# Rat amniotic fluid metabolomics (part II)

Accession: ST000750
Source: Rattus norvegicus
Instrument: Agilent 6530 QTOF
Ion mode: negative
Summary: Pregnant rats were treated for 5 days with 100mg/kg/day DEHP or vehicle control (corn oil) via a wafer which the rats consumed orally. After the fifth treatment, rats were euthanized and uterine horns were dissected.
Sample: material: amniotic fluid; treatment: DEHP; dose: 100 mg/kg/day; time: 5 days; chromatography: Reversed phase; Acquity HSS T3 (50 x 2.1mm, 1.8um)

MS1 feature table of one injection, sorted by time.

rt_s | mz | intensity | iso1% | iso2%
110 | 405.045 | 1.5e3 | - | -
110 | 256.032 | 3.3e3 | - | -
110 | 340.106 | 3.3e3 | 20 | -
110 | 198.017 | 2.0e3 | - | -
110 | 347.976 | 1.9e3 | - | -
110 | 357.990 | 1.8e3 | - | -
110 | 463.021 | 1.6e3 | - | -
110 | 341.964 | 1.6e3 | - | -
110 | 337.950 | 1.4e3 | - | -
110 | 473.036 | 9.1e2 | - | -
111 | 296.018 | 3.5e3 | 15 | -
111 | 272.057 | 3.4e3 | - | -
111 | 281.985 | 1.6e3 | - | -
111 | 364.004 | 1.1e3 | - | -
111 | 287.980 | 9.6e2 | - | -
113 | 205.035 | 9.3e2 | - | -
114 | 207.051 | 1.1e3 | - | -
114 | 166.930 | 1.1e3 | - | -
115 | 180.973 | 1.8e3 | - | -
115 | 190.927 | 1.2e3 | - | -
116 | 102.956 | 1.9e3 | - | -
116 | 248.898 | 1.1e3 | - | -
116 | 197.022 | 1.2e3 | - | -
116 | 373.099 | 1.0e3 | - | -
117 | 204.088 | 1.3e3 | - | -
117 | 232.922 | 1.2e3 | - | -
117 | 210.076 | 9.9e2 | - | -
118 | 277.087 | 3.7e3 | - | -
118 | 299.069 | 9.6e2 | - | -
119 | 277.085 | 4.3e3 | - | -
119 | 146.982 | 3.1e3 | - | -
119 | 207.932 | 1.0e3 | - | -
119 | 180.910 | 9.3e2 | - | -
120 | 310.935 | 1.2e3 | - | -
120 | 218.983 | 1.1e3 | - | -
121 | 208.968 | 1.4e3 | - | -
121 | 178.979 | 1.1e3 | - | -
121 | 142.050 | 9.8e2 | - | -
121 | 218.980 | 1.4e3 | - | -
121 | 201.037 | 1.3e3 | - | -
